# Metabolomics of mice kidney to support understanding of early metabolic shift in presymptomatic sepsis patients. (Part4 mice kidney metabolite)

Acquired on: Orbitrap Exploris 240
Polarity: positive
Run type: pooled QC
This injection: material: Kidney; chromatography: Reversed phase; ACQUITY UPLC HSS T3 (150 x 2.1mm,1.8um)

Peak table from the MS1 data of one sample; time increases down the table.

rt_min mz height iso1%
6.32 723.377 3.5e5 -
6.32 294.861 3.2e5 -
6.32 566.335 2.9e5 -
6.33 447.318 1.7e6 -
6.33 659.614 1.4e6 43
6.33 300.192 1.4e6 12
6.33 500.356 1.3e6 26
6.33 239.137 1.1e6 -
6.33 460.313 1.0e6 -
6.33 673.039 9.1e5 110
6.33 359.265 6.3e5 -
6.33 642.314 6.1e5 -
6.33 687.032 5.8e5 96
6.33 132.102 5.7e5 -
6.33 289.116 5.6e5 -
6.33 264.181 5.3e5 -
6.33 331.095 4.3e5 -
6.33 185.165 4.0e5 -
6.33 232.168 3.7e5 -
6.33 250.681 3.6e5 -
6.33 390.211 3.6e5 -
6.33 509.275 3.1e5 -
6.33 104.071 2.4e5 -
6.34 380.218 2.1e6 -
6.34 467.287 1.6e6 -
6.34 295.165 1.4e6 -
6.34 898.632 1.3e6 -
6.34 899.032 1.2e6 -
6.34 898.833 1.2e6 -
6.34 659.362 1.0e6 101
6.34 379.712 7.8e5 -
6.34 898.431 7.6e5 -
6.34 452.730 7.4e5 55
6.34 612.845 5.3e5 -
6.34 387.272 5.3e5 -
6.34 353.722 4.6e5 -
6.34 602.992 3.7e5 -
6.34 671.384 3.6e5 -
6.34 878.814 3.3e5 161
6.34 199.144 2.8e5 -
6.34 577.259 2.6e5 -
6.34 360.202 2.4e5 -
6.34 839.121 2.3e5 -
6.35 130.159 2.0e6 -
6.35 557.949 9.3e5 84
6.35 292.129 7.8e5 -
6.35 459.941 7.2e5 82
6.35 899.232 5.0e5 -
6.35 633.678 3.6e5 84
6.35 172.133 2.7e5 -
6.36 460.241 1.7e6 -
6.36 573.814 1.6e6 57
6.36 726.895 1.2e6 75
6.36 452.255 1.0e6 41
6.36 678.339 1.0e6 76
6.36 482.223 7.9e5 -
6.36 467.734 7.5e5 63
6.36 503.325 6.6e5 -
6.36 187.108 5.9e5 -
6.36 821.445 5.7e5 101
6.36 547.965 5.6e5 -
6.36 561.958 4.9e5 84
6.36 450.748 4.1e5 -
6.36 564.986 4.1e5 -
6.36 435.264 4.1e5 -
6.36 781.893 3.0e5 -
6.36 737.884 2.8e5 64
6.36 912.481 2.6e5 -
6.37 627.591 1.9e6 41
6.37 627.839 1.8e6 -
6.37 299.700 1.8e6 37
6.37 327.201 1.6e6 -
6.37 627.340 1.4e6 -
6.37 522.291 1.1e6 101
6.37 590.334 1.1e6 94
6.37 620.375 8.0e5 -
6.37 855.218 7.6e5 -
6.37 261.127 7.1e5 -
6.37 319.140 6.8e5 -
6.37 563.851 6.2e5 68
6.37 657.430 6.0e5 -
6.37 836.117 5.9e5 105
6.37 855.018 5.4e5 -
6.37 424.231 5.2e5 -
6.37 593.317 5.1e5 66
6.37 424.482 5.0e5 -
6.37 447.270 4.8e5 -
6.37 492.289 4.4e5 -
6.37 855.419 4.3e5 -
6.37 395.727 4.0e5 -
6.37 474.293 4.0e5 -
6.37 478.648 3.4e5 -
6.37 707.894 3.3e5 -
6.37 497.235 3.2e5 -
6.37 443.263 3.2e5 -
6.37 401.240 3.0e5 -
6.37 472.265 2.9e5 -
6.37 353.224 2.5e5 -
6.37 806.913 2.4e5 -
6.38 483.293 1.2e6 -
6.38 507.267 1.1e6 51
6.38 272.186 1.1e6 -
6.38 329.150 9.8e5 -
6.38 654.786 9.0e5 73
6.38 333.156 8.7e5 -
6.38 287.137 8.5e5 -
6.38 404.193 8.4e5 -
6.38 617.389 7.0e5 38
6.38 373.245 6.1e5 -
6.38 505.276 5.5e5 -
6.38 617.638 5.5e5 -
6.38 387.224 4.4e5 -
6.38 712.414 4.0e5 59
6.38 475.278 3.7e5 -
6.38 395.226 3.1e5 -
6.38 595.006 3.1e5 -
6.38 617.137 3.0e5 -
6.39 366.202 1.5e6 -
6.39 475.988 9.9e5 63
6.39 476.238 9.6e5 34
6.39 393.746 9.2e5 -
6.39 505.256 8.4e5 109
6.39 628.692 5.2e5 -
6.39 950.970 4.8e5 95
6.39 486.779 4.8e5 -
6.39 253.164 3.8e5 -
6.39 388.185 3.5e5 -
6.39 641.643 3.2e5 -
6.39 318.202 3.1e5 -
6.39 737.381 2.5e5 -
6.41 379.222 1.4e6 -
6.41 332.218 1.1e6 -
6.41 610.636 9.5e5 117
6.41 576.827 9.5e5 59
6.41 629.818 7.7e5 57
6.41 720.890 7.6e5 62
6.41 354.200 6.9e5 -
6.41 627.320 6.0e5 -
6.41 295.129 5.7e5 -
6.41 384.887 5.5e5 -
6.41 720.639 4.7e5 -
6.41 532.778 4.0e5 -
6.41 675.025 4.0e5 126
6.41 421.281 3.6e5 -
6.41 621.334 3.3e5 -
6.41 756.417 3.0e5 -
6.42 620.892 8.9e5 -
6.42 621.288 7.6e5 -
6.42 490.287 5.4e5 -
6.42 620.645 4.5e5 107
6.42 567.819 2.8e5 -
6.43 324.189 1.5e6 17
6.43 402.233 1.4e6 -
6.43 579.293 1.3e6 59
6.43 306.145 1.1e6 -
6.43 407.229 5.2e5 -
6.43 660.334 4.6e5 -
6.43 469.811 4.6e5 -
6.43 497.739 3.9e5 -
6.43 512.944 3.8e5 121
6.43 524.598 3.3e5 -
6.43 545.291 3.0e5 -
6.43 336.192 2.8e5 -
6.43 691.862 2.5e5 -
6.44 504.510 1.9e6 -
6.44 504.259 1.8e6 61
6.44 474.329 1.7e6 -
6.44 780.947 1.7e6 83
6.44 346.216 1.3e6 -
6.44 638.987 1.1e6 118
6.44 474.511 6.9e5 -
6.44 736.076 6.9e5 110
6.44 805.473 6.9e5 78
6.44 525.636 6.8e5 95
6.44 423.254 6.3e5 66
6.44 410.258 5.9e5 -
6.44 474.260 4.7e5 -
6.44 613.331 4.2e5 67
6.44 552.307 4.0e5 -
6.44 559.649 3.7e5 -
6.44 579.325 3.6e5 -
6.44 686.644 3.4e5 123
6.44 347.172 3.4e5 -
6.44 679.671 3.3e5 -
6.45 564.343 1.3e6 66
6.45 105.033 1.1e6 -
6.45 213.160 1.0e6 -
6.45 180.065 1.0e6 -
6.45 701.912 7.5e5 69
6.45 423.509 6.9e5 -
6.45 778.937 6.3e5 -
6.45 519.627 5.6e5 -
6.45 528.291 4.5e5 -
6.45 794.909 4.1e5 -
6.45 686.390 3.6e5 -
6.45 797.743 3.5e5 -
6.45 537.265 3.4e5 -
6.45 609.834 3.2e5 -
6.45 654.369 2.7e5 -
6.45 626.344 2.6e5 -
6.45 798.408 2.5e5 -
6.46 795.109 2.1e6 116
6.46 281.150 1.6e6 -
6.46 272.089 1.3e6 -
6.46 724.381 6.6e5 -
6.46 760.765 6.1e5 -
6.46 202.180 5.5e5 -
6.46 184.097 5.0e5 -
6.46 724.631 4.9e5 -
6.46 657.632 4.8e5 -
6.46 619.979 4.7e5 122
6.46 198.112 4.3e5 -
6.46 334.140 3.9e5 -
6.46 260.130 3.8e5 -
6.46 105.074 3.8e5 -
6.46 664.303 3.7e5 -
6.47 687.378 1.0e6 64
6.47 536.305 8.2e5 -
6.47 744.893 7.2e5 70
6.47 583.377 5.8e5 82
6.47 458.587 5.7e5 93
6.47 678.110 5.6e5 82
6.47 316.223 5.5e5 -
6.47 596.835 5.1e5 -
6.47 805.163 5.1e5 -
6.47 749.373 5.0e5 -
6.47 750.185 4.8e5 -
6.47 749.984 4.6e5 -
6.47 391.238 3.9e5 -
6.47 618.346 3.2e5 -
6.47 937.227 3.1e5 -
6.48 784.083 1.8e6 125
6.48 450.761 1.7e6 -
6.48 567.291 1.6e6 114
6.48 676.682 1.5e6 78
6.48 249.127 1.4e6 -
6.48 573.817 1.3e6 75
6.48 267.168 1.2e6 -
6.48 86.096 1.1e6 -
6.48 588.565 1.1e6 -
6.48 588.314 9.9e5 71
6.48 595.664 9.9e5 114
6.48 371.228 7.7e5 -
6.48 346.138 7.7e5 -
6.48 324.155 6.5e5 -
6.48 474.293 6.2e5 -
6.48 850.431 5.6e5 -
6.48 507.763 4.9e5 -
6.48 359.229 4.6e5 -
6.48 508.014 4.1e5 -
6.48 477.271 3.4e5 -
6.48 841.423 3.2e5 154
6.49 430.262 1.1e6 -
6.49 334.179 7.6e5 -
6.49 649.869 7.0e5 56
6.49 117.070 5.7e5 -
6.49 205.084 3.6e5 -
6.49 316.127 3.2e5 -
6.49 637.354 3.0e5 -
6.49 778.384 2.7e5 -
6.49 727.885 2.4e5 -
6.50 569.377 1.1e6 -
6.50 308.161 1.0e6 -
6.50 285.124 1.0e6 -
6.50 683.854 9.6e5 65
6.50 330.143 7.8e5 -
6.50 373.281 7.6e5 -
6.50 430.243 6.6e5 -
6.50 839.004 6.5e5 84
6.50 823.444 5.6e5 -
6.50 470.297 4.8e5 -
6.50 625.844 4.1e5 -
6.50 781.151 3.3e5 -
6.50 420.757 3.2e5 -
6.50 503.277 2.6e5 -
6.52 616.331 2.0e6 34
6.52 492.818 1.8e6 48
6.52 823.109 8.4e5 -
6.52 317.147 6.1e5 -
6.52 808.421 4.1e5 -
6.52 790.661 4.0e5 -
6.52 790.909 3.4e5 -
6.52 515.282 3.3e5 -
6.52 781.819 3.1e5 137
6.52 600.338 3.1e5 -
6.52 748.385 2.9e5 -
6.52 726.762 2.5e5 167
6.53 409.724 1.6e6 49
6.53 533.349 1.2e6 66
6.53 526.962 9.7e5 99
6.53 603.001 9.5e5 101
6.53 401.287 9.4e5 -
6.53 316.212 9.0e5 -
6.53 288.192 9.0e5 -
6.53 745.927 8.5e5 74
6.53 446.260 8.2e5 -
6.53 166.086 7.9e5 -
6.53 497.620 7.8e5 98
6.53 309.145 7.7e5 -
6.53 584.310 6.5e5 56
6.53 670.425 6.2e5 -
6.53 409.242 6.1e5 -
6.53 660.353 6.1e5 -
6.53 72.081 5.5e5 -
6.53 586.300 5.5e5 -
6.53 335.716 5.2e5 -
6.53 174.149 5.1e5 -
6.53 185.128 4.7e5 -
6.53 130.086 4.5e5 -
6.53 812.410 3.8e5 -
6.53 355.901 3.7e5 -
6.53 414.248 3.5e5 -
6.53 818.442 2.8e5 -
6.53 666.430 2.5e5 -
6.53 382.245 2.4e5 -
6.53 837.428 2.3e5 -
6.54 386.719 2.0e6 41
6.54 297.127 1.3e6 -
6.54 636.357 1.1e6 136
6.54 491.251 1.0e6 -
6.54 587.347 7.5e5 74
6.54 660.602 7.0e5 -
6.54 484.276 6.2e5 75
6.54 486.257 6.1e5 -
6.54 578.953 6.0e5 110
6.54 534.296 5.7e5 -
6.54 673.358 5.2e5 -
6.54 508.238 5.0e5 -
6.54 725.910 4.3e5 82
6.54 880.465 4.0e5 82
6.54 310.174 3.9e5 -
6.54 580.822 3.2e5 -
6.54 477.768 2.8e5 -
6.54 661.104 2.7e5 -
6.54 478.019 2.6e5 -
6.55 787.913 1.8e6 89
6.55 257.150 1.3e6 -
6.55 256.166 1.2e6 -
6.55 657.431 1.1e6 -
6.55 601.288 1.0e6 -
6.55 366.203 9.2e5 -
6.55 681.673 7.9e5 133
6.55 682.380 7.7e5 45
6.55 624.843 6.3e5 -
6.55 682.130 5.2e5 91
6.55 659.033 4.8e5 -
6.55 388.184 4.8e5 -
6.55 701.402 4.1e5 -
6.55 909.170 3.5e5 86
6.55 360.213 3.5e5 -
6.55 679.413 3.4e5 -
6.55 702.375 3.3e5 -
6.55 682.881 3.0e5 115
6.56 782.931 2.0e6 74
6.56 554.539 1.1e6 34
6.56 554.288 8.9e5 80
6.56 580.293 8.3e5 87
6.56 345.213 7.2e5 -
6.56 503.325 7.0e5 -
6.56 488.308 6.5e5 -
6.56 690.132 6.1e5 -
6.56 690.381 5.6e5 -
6.56 320.161 5.3e5 -
6.56 252.166 4.4e5 -
6.56 573.847 3.3e5 -
6.56 417.169 2.5e5 -
6.57 233.150 2.0e6 -
6.57 478.272 1.5e6 -
6.57 253.152 1.4e6 -
6.57 434.947 1.2e6 57
6.57 651.917 1.2e6 55
6.57 369.154 9.4e5 -
6.57 347.172 8.9e5 -
6.57 364.227 7.7e5 -
6.57 594.351 7.0e5 -
6.57 563.833 5.6e5 -
6.57 764.794 5.2e5 82
6.57 575.323 2.7e5 -
6.58 260.161 2.0e6 -
6.58 132.102 1.8e6 -
6.58 578.359 1.7e6 68
6.58 509.201 1.7e6 -
6.58 332.218 1.5e6 -
6.58 697.705 1.3e6 111
6.58 282.143 1.3e6 -
6.58 874.832 1.2e6 -
6.58 874.631 1.1e6 -
6.58 775.407 1.1e6 150
6.58 487.219 9.3e5 -
6.58 620.339 9.2e5 41
6.58 875.032 8.1e5 -
6.58 438.725 5.0e5 -
6.58 318.203 4.9e5 -
6.58 667.341 4.7e5 -
6.58 743.388 4.6e5 154
6.58 327.137 4.6e5 -
6.58 120.081 4.3e5 -
6.58 201.123 4.0e5 -
6.58 582.057 3.8e5 -
6.58 581.807 3.6e5 -
